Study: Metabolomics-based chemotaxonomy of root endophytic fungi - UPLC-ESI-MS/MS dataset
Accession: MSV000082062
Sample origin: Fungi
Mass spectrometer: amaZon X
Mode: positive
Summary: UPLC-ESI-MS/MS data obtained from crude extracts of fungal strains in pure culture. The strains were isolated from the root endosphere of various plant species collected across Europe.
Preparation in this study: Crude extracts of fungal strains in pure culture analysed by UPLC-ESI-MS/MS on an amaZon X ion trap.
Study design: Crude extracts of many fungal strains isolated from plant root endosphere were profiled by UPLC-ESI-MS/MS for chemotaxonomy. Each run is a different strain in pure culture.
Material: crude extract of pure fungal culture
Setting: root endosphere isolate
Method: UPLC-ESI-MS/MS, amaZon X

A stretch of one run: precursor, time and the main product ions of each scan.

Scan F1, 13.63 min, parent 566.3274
269.111:148 298.366:167 333.284:136 394.160:119 396.198:999 397.092:239 423.290:157 434.380:128 437.421:182 519.269:166 521.188:190 525.266:121 546.422:312 547.364:556 548.274:267 549.308:243 550.269:120 564.491:365

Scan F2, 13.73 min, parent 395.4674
237.202:73 241.179:92 251.193:288 253.194:103 269.202:339 271.154:73 283.204:78 293.190:443 294.207:84 297.218:79 307.218:201 311.212:999 312.228:298 325.211:174 335.216:122 337.247:84 377.284:986 378.275:221

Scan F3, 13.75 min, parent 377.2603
157.113:800 159.136:803 171.118:999 183.060:116 185.131:188 197.111:345 199.152:183 209.093:158 211.158:245 223.153:135 225.150:149 249.106:142 250.117:123 251.147:479 252.127:189 253.197:606 293.188:536 307.225:156

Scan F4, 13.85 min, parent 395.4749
125.112:87 215.082:81 223.175:77 241.162:107 251.173:326 269.179:334 270.139:78 271.156:85 293.187:339 307.205:253 311.163:947 312.234:226 325.163:126 372.241:93 373.039:88 376.306:97 377.268:999 378.358:234

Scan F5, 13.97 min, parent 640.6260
283.284:331 284.240:69 311.322:100 341.199:419 342.231:149 343.250:39 359.210:999 360.224:251 534.373:103 535.349:36 593.432:49 595.380:48 620.419:58 621.406:188 622.363:64 635.439:142 637.399:38 638.407:57

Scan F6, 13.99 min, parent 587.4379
249.066:353 251.128:205 305.132:276 307.114:180 313.204:183 317.172:999 318.123:299 339.274:318 355.223:194 541.202:569 542.374:297 568.389:374 569.257:510 570.196:277 570.395:279 571.291:277 585.305:638 585.445:271

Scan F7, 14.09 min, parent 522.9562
256.991:22 261.148:20 270.328:999 271.306:220 277.724:24 296.297:56 298.373:999 482.371:33 501.836:27 503.415:74 504.918:20 505.373:34

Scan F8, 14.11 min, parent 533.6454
195.093:999 196.038:271 221.116:543 221.908:125 251.086:901 277.155:346 278.096:360 339.324:179 361.265:276 369.178:190 394.186:136 485.113:211 488.316:154 497.178:140 511.679:122 514.968:149 515.251:309 526.772:194

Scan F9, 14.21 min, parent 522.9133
270.282:858 272.297:35 283.194:58 298.362:999 339.115:51 351.211:42 357.272:36 367.108:57 369.066:42 380.233:38 452.772:45 501.242:39 502.834:43 503.449:183 504.304:118 505.330:96 507.317:49 521.207:54

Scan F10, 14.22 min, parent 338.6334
109.111:64 135.174:106 149.106:131 153.072:38 163.169:106 177.171:45 191.155:40 198.115:44 219.224:91 233.242:52 240.247:86 254.242:46 268.225:74 279.150:50 303.294:896 304.246:137 321.263:999 322.281:176

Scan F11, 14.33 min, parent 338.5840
123.118:111 135.140:143 149.156:82 163.122:76 167.197:70 177.155:153 179.138:59 184.177:65 212.176:55 219.224:96 233.165:57 254.214:93 268.226:59 303.295:683 320.156:61 321.312:999 322.257:290 323.185:53

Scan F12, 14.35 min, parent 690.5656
317.192:111 319.205:98 351.214:117 368.171:84 378.147:223 394.122:117 396.192:999 397.137:207 442.212:148 443.223:100 468.172:480 516.298:91 518.304:104 519.284:96 590.233:362 660.319:119 661.388:90 672.384:184

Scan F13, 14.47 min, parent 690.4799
335.169:98 342.169:97 351.181:116 378.209:139 394.203:144 396.208:999 397.204:162 442.262:205 468.189:428 469.183:131 518.306:173 590.231:545 591.250:239 660.420:125 671.432:100 672.358:166 673.374:165 685.371:216

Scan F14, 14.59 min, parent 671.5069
333.223:49 335.217:999 336.189:215 337.209:57 391.244:584 392.272:145 529.281:35 531.300:110 532.361:38 557.326:122 571.357:74 581.336:81 582.379:33 651.365:119 652.424:76 653.261:33 669.364:158 669.959:30

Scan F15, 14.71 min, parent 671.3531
315.096:78 333.209:152 335.207:490 336.170:62 389.232:75 391.226:254 392.235:99 445.172:302 446.289:46 531.282:92 541.288:46 557.291:531 558.300:182 559.320:111 651.423:117 652.349:111 653.332:58 669.386:999

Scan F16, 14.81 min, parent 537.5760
197.078:114 199.165:52 213.163:49 214.103:56 255.133:999 256.123:74 287.201:42 392.161:54 393.140:40 421.357:39 425.164:47 463.191:38 491.260:73 495.252:58 497.200:612 519.345:123 520.454:45 521.165:99

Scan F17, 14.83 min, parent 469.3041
215.097:130 283.119:279 284.165:123 298.226:146 337.158:177 354.999:243 409.261:220 411.205:113 421.280:119 423.267:118 424.184:148 432.293:157 432.778:141 439.256:182 446.206:140 451.316:589 452.248:228 467.339:999

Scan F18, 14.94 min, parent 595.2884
213.130:33 255.160:278 256.149:28 271.127:198 272.098:25 313.186:999 314.195:191 317.137:26 593.466:108

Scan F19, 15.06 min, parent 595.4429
213.111:38 255.121:194 256.147:22 271.088:153 272.094:24 313.157:999 314.158:118 315.133:25 509.216:20 593.367:48

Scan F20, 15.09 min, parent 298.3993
109.115:326 166.085:194 168.051:203 169.022:341 171.178:381 182.022:221 198.928:297 200.959:245 226.115:795 236.959:417 252.238:405 255.271:245 256.084:210 261.084:558 274.871:330 278.179:819 279.179:999 280.279:360

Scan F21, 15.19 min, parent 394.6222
134.104:999 135.125:122 252.177:32 282.216:83 308.146:21 322.245:271 323.226:438 324.251:63

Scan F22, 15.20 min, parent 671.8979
335.204:531 336.150:72 391.207:314 417.236:70 501.316:209 502.306:191 503.315:107 519.285:142 553.340:77 571.348:105 583.333:560 584.337:316 615.340:152 616.462:67 652.464:69 653.416:999 654.364:480 655.454:190

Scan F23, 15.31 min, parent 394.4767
134.129:211 199.077:104 211.187:88 225.097:68 241.120:55 251.149:62 253.126:50 267.178:229 268.180:999 269.142:445 270.129:55 283.238:42 309.172:73 322.240:79 323.187:105 335.237:183 336.258:90 375.218:38

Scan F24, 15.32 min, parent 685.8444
220.866:262 431.272:682 479.084:336 493.247:196 515.336:713 518.242:299 551.522:281 574.585:205 586.683:270 619.148:221 625.272:303 630.178:209 643.709:285 649.584:234 667.043:420 681.413:486 683.447:999 684.212:228

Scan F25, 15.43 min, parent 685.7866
211.053:383 278.749:258 336.959:294 429.313:999 430.218:220 457.303:158 497.335:174 509.430:293 525.303:356 571.750:273 589.397:241 599.522:222 625.303:193 628.303:227 642.209:263 666.025:237 674.303:189 683.401:280

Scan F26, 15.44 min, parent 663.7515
495.266:140 496.242:37 551.282:660 552.248:258 553.238:44 607.310:999 607.802:28 608.294:372 609.335:59

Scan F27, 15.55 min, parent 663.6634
490.350:21 495.254:124 496.224:59 551.273:647 552.292:224 553.294:52 607.318:999 608.322:352 609.266:43 661.420:71

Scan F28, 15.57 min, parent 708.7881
429.297:37 603.350:67 607.329:227 608.309:79 641.512:34 663.398:999 664.329:454 665.398:72

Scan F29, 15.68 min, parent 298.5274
108.084:330 143.022:204 175.053:322 176.866:331 183.147:328 186.959:264 195.091:329 199.959:283 200.959:200 210.178:248 228.835:295 242.143:295 256.834:595 274.992:390 279.132:999 280.084:412 281.185:497 283.023:190

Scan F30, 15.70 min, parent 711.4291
329.163:96 330.184:28 371.236:270 372.215:43 387.213:176 388.255:32 429.281:999 430.253:227 608.289:21 664.373:152 665.403:32 709.477:51

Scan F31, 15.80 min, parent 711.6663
329.169:91 371.218:279 372.209:58 387.238:137 388.232:32 429.247:999 430.233:259 431.221:29 608.208:80 609.266:21 641.398:28 663.454:39 664.358:437 665.364:119 667.309:22 675.421:23 693.382:22 709.382:78

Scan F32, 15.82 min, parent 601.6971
247.302:29 261.167:36 317.229:99 318.142:30 349.150:999 350.151:140 351.114:29 415.256:90 455.300:64 459.341:102 460.214:37 460.418:31 543.316:41 557.353:65 582.354:28 583.393:30 585.326:44 599.507:54

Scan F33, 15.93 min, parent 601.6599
295.242:69 317.254:82 321.043:72 349.138:999 350.178:119 415.204:352 459.315:150 473.274:103 533.270:129 543.281:68 545.370:130 555.402:74 556.241:75 557.331:164 582.382:77 583.330:304 584.411:96 599.476:183

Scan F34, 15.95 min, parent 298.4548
133.010:417 153.084:431 174.991:324 182.147:432 186.978:941 202.803:473 226.055:555 238.084:657 246.054:517 253.059:898 254.084:400 255.150:573 256.233:999 276.240:317 277.053:756 279.835:352 280.338:759 281.116:326

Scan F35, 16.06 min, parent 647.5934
335.191:318 336.185:101 391.198:358 392.192:49 477.320:82 507.349:102 515.396:46 516.348:47 529.312:64 533.276:46 547.335:71 558.330:78 559.389:917 560.330:275 629.402:999 630.379:619 631.416:165 645.459:48

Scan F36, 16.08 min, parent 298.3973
125.034:679 139.140:264 186.960:359 192.128:535 200.147:355 201.040:293 236.990:299 240.178:359 253.073:604 254.088:297 255.035:446 269.334:366 270.270:999 275.023:251 278.116:429 279.135:221 280.052:261 281.111:363

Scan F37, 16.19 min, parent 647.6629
269.225:177 335.207:457 391.206:382 477.303:300 507.331:585 519.380:470 527.393:221 559.355:434 560.469:219 601.376:194 602.391:198 603.291:311 628.394:204 629.361:999 629.556:166 630.367:680 631.365:247 645.374:511

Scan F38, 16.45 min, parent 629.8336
195.107:169 196.085:23 317.195:937 318.140:123 319.257:33 373.197:999 374.199:165 375.055:20 375.222:40 415.264:63 434.226:65 503.160:26 583.450:26 586.329:22

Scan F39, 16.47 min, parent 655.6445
317.209:999 318.198:249 319.158:73 371.224:169 373.224:654 374.250:162 375.230:79 460.244:69 461.223:33 475.179:32 590.245:36 590.461:34 608.386:72 609.272:73 610.389:39 612.347:49 636.362:35 653.492:254

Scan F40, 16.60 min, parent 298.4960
111.112:555 179.866:348 185.181:328 186.095:502 187.009:560 192.897:723 199.021:728 210.116:869 212.990:495 242.085:370 245.209:306 253.114:481 255.303:751 256.866:545 261.029:313 279.274:624 280.272:349 281.101:999

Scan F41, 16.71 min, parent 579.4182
199.053:49 265.270:58 277.150:60 327.172:75 389.772:48 405.308:125 417.179:49 435.327:70 463.219:84 469.294:93 506.585:62 511.313:54 517.452:58 519.297:49 535.258:142 541.366:54 562.456:88 577.427:999

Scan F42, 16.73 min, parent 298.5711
126.142:835 138.146:259 139.140:623 165.084:379 177.116:367 195.022:246 199.928:436 229.022:235 241.240:188 252.829:332 253.055:999 257.091:439 268.240:294 270.116:548 273.959:290 279.104:798 280.068:709 281.021:310

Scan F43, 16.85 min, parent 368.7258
109.116:41 131.105:47 171.137:30 179.094:23 201.002:41 252.866:33 268.227:22 308.334:23 312.130:31 324.338:999 325.297:177 326.768:31 349.276:55 352.415:30 353.148:25 354.116:23

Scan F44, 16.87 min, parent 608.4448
199.065:65 227.256:94 353.205:117 354.994:424 420.230:139 463.310:193 493.178:88 521.240:65 547.431:97 551.338:90 561.050:105 589.440:441 590.310:118 591.184:130 603.302:251 604.393:92 605.416:543 606.372:999

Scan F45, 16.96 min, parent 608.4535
284.936:93 327.101:82 353.244:87 354.992:400 414.925:72 463.324:186 464.317:80 467.153:79 547.398:105 551.131:122 561.208:76 563.372:124 589.344:164 590.416:87 591.233:73 592.192:74 603.271:174 606.372:999

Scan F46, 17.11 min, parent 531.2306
261.092:62 349.140:376 359.253:68 377.170:60 403.168:109 415.236:77 443.274:74 473.092:87 473.316:107 483.372:75 485.176:76 487.212:115 511.283:101 512.268:82 513.248:121 514.422:78 515.240:241 529.338:999

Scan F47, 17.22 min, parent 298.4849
137.046:487 149.053:276 170.147:743 171.084:585 186.991:375 192.084:408 201.104:539 202.771:417 216.022:584 244.272:518 250.835:585 252.772:999 262.272:268 271.147:344 274.710:270 279.084:500 280.151:397 283.004:766

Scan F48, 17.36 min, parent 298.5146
107.115:188 162.116:367 166.897:203 199.015:902 200.892:277 210.834:232 236.146:309 242.240:492 252.793:999 253.082:570 264.754:290 270.200:192 278.989:454 279.236:320 280.962:836

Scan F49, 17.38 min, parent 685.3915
239.048:116 354.986:241 429.027:999 430.006:380 431.009:212 511.326:168 515.332:168 527.273:236 637.331:92 639.326:115 640.336:147 641.171:111 665.330:123 667.402:186 668.393:124 680.529:207 681.339:165 683.403:867

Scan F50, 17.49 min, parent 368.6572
135.147:57 175.168:71 203.218:41 213.209:50 239.148:77 267.288:44 268.192:74 287.216:44 293.073:72 309.242:83 324.336:999 327.102:42 347.276:45 358.280:69 359.058:71 361.805:38 362.953:44 364.779:62

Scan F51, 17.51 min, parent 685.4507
355.042:218 356.015:82 357.027:47 358.991:73 429.007:999 430.017:388 431.002:240 432.016:62 515.288:72 541.365:49 638.336:41 639.301:77 640.349:64 661.204:40 675.321:67 677.455:40 683.338:146 683.587:100

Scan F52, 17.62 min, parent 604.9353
265.143:180 293.182:189 321.253:144 437.117:146 529.473:159 541.679:154 547.453:154 557.285:182 558.467:151 583.362:146 584.081:225 585.008:157 585.453:219 586.012:174 586.472:158 586.851:121 587.471:299 603.351:999

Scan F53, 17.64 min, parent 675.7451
335.196:360 336.174:213 391.278:298 392.213:131 505.284:117 535.423:166 575.378:103 587.355:647 588.352:334 617.502:133 631.416:118 633.415:120 655.471:107 657.451:999 658.441:953 659.428:107 665.723:124 673.510:171

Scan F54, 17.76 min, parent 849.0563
532.766:364 533.279:255 533.757:187 612.784:121 613.779:999 614.281:478 614.756:439 615.301:64 666.632:107 684.699:65 685.669:73 694.768:164 695.284:225 695.780:136 775.820:465 776.298:281 776.773:246 777.262:93

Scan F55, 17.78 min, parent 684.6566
268.929:39 324.989:34 355.024:237 356.023:54 357.011:39 358.929:72 360.324:42 429.026:999 430.019:384 431.021:196 640.272:51 655.742:35 664.597:47 665.169:32 666.550:100 667.297:34 674.516:29 682.589:42

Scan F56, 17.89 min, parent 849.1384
531.771:166 532.752:320 533.301:263 533.749:226 612.279:130 612.784:655 613.281:163 613.778:999 614.270:654 614.771:519 684.622:184 694.762:255 695.277:130 695.788:118 774.798:140 775.786:405 776.292:277 776.813:148

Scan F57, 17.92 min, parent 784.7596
522.497:999 523.511:505 524.597:164 599.407:170 600.321:77 643.506:59 705.295:47 734.303:51 738.491:47 741.339:52 742.396:54 763.638:61 764.203:79 765.024:47 765.282:55 765.509:48 781.513:55 782.224:90

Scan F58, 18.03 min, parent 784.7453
504.337:59 522.511:999 523.455:328 524.537:50 571.727:85 599.270:86 599.458:106 601.462:53 723.495:55 724.076:100 736.342:74 739.054:60 742.333:74 756.850:70 765.498:113 766.009:52 766.579:89 782.418:74

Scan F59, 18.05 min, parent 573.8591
173.055:406 239.162:572 277.235:630 317.311:571 455.257:801 461.288:434 496.188:607 513.663:827 516.029:428 526.062:838 527.215:466 550.863:450 553.904:899 554.647:439 555.322:438 557.111:999 557.667:403 563.200:442

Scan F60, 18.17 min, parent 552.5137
359.936:123 361.891:999 362.875:111 455.249:95 471.676:119 472.158:72 472.687:71 490.472:77 490.764:71 491.300:163 492.019:137 492.688:97 493.270:119 493.533:80 493.988:85 523.227:99 523.724:213 550.699:78

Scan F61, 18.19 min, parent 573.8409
426.984:190 455.314:999 495.294:277 496.160:398 501.263:226 512.699:314 513.393:323 513.727:940 526.059:588 527.012:228 532.809:241 534.569:223 550.482:183 552.699:402 553.314:185 554.615:270 557.287:212 569.085:199

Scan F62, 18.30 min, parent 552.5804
359.889:102 361.890:999 362.904:144 455.163:70 471.667:133 489.934:75 490.495:89 490.745:79 491.135:134 491.466:167 491.925:129 492.273:175 492.657:156 493.084:91 493.552:92 522.858:91 523.344:174 523.619:100

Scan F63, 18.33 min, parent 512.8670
434.245:592 471.673:982 472.792:575 473.707:624 484.708:995 485.894:620 487.727:618 490.538:518 491.185:999 491.755:702 492.170:825 492.388:645 492.715:689 493.788:544 494.572:864 504.375:668 505.130:546 505.490:518

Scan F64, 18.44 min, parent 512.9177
455.247:548 471.669:797 472.919:435 473.889:531 484.743:851 485.685:999 486.328:741 490.740:506 491.102:870 491.839:609 492.416:845 492.933:455 493.328:544 495.021:740 495.438:776 503.899:506 504.330:537 504.607:465

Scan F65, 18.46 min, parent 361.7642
156.006:128 171.987:360 199.975:769 236.821:137 262.035:424 284.011:95 287.001:304 287.913:112 289.865:999 290.874:189 308.286:99 315.870:95 317.859:172 336.068:117 337.671:97 338.098:104 338.689:92 344.000:147

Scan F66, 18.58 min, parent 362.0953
156.010:171 171.996:433 199.946:929 261.903:475 262.922:117 264.025:115 287.044:325 289.874:999 290.807:256 317.865:261 333.182:110 333.853:174 335.897:127 337.759:144 338.362:154 339.136:111 339.681:268 345.034:111

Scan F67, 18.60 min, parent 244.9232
120.111:124 153.012:34 164.022:23 171.020:74 172.969:999 174.027:114 177.908:48 198.897:47 201.053:45 201.898:35 202.982:31 204.897:26 215.053:43 217.086:85 218.115:37 219.820:38 221.985:22 226.057:34

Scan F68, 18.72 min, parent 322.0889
261.243:32 262.004:163 275.791:148 276.788:56 277.804:68 278.723:29 279.164:31 283.084:29 292.941:56 293.184:35 293.826:999 294.814:240 296.203:69 297.758:97 298.241:51 298.920:30 302.088:28 305.864:58

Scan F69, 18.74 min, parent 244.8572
107.115:45 120.081:127 130.968:68 159.031:42 170.894:35 171.075:38 172.965:999 173.939:110 184.040:33 198.885:46 200.976:47 202.009:86 205.022:90 215.012:44 217.005:96 219.915:66 220.835:42 228.271:45

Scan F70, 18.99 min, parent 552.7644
361.872:999 362.859:126 455.207:107 472.710:99 475.131:185 490.956:137 491.354:116 491.938:138 492.458:184 492.792:161 493.181:110 493.535:197 494.161:143 495.176:123 496.176:124 496.546:112 522.649:98 523.480:304

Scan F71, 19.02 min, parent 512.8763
474.802:419 484.686:999 485.062:423 485.661:905 486.010:486 487.435:432 489.311:404 491.271:549 491.891:562 492.218:466 492.488:418 493.146:557 493.511:839 493.904:496 494.246:572 495.517:449 496.048:412 496.851:448

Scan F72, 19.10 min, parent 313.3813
109.114:143 123.053:388 124.135:808 137.053:999 173.221:385 215.085:389 239.147:337 247.931:263 252.836:116 257.229:979 268.210:333 284.302:129 291.897:484 296.991:57

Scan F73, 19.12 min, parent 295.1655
135.053:289 136.116:755 141.052:187 163.209:233 171.116:248 177.088:379 179.147:356 206.084:367 225.178:619 250.867:425 253.209:509 263.209:296 266.928:241 271.802:174 277.247:377 278.084:999 280.834:248 286.054:477

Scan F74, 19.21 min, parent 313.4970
109.115:238 144.177:117 187.241:610 234.866:462 256.759:32 257.085:467 262.304:383 272.772:303 287.030:719 291.910:236 296.053:471 297.085:999 298.892:50 300.960:363

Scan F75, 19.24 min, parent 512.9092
384.241:606 472.742:406 485.554:665 486.397:496 488.012:511 491.538:620 492.166:999 493.182:591 493.837:445 494.332:462 494.675:852 494.925:408 495.526:440 496.120:750 505.316:679 505.502:408 508.144:612 508.587:836

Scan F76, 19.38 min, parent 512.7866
473.475:757 477.428:411 479.680:604 484.671:571 486.318:777 490.452:800 491.485:718 492.258:458 493.083:482 493.872:513 494.570:410 495.229:999 495.710:414 501.147:476 503.609:486 505.335:656 506.275:635 510.397:589

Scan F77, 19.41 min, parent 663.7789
473.112:32 495.197:131 497.238:34 551.232:566 551.450:35 552.270:218 553.189:89 607.296:999 608.259:443 609.214:40 609.406:52 630.397:33 638.995:36 647.342:44 648.332:43 648.929:37 652.154:87 652.883:32
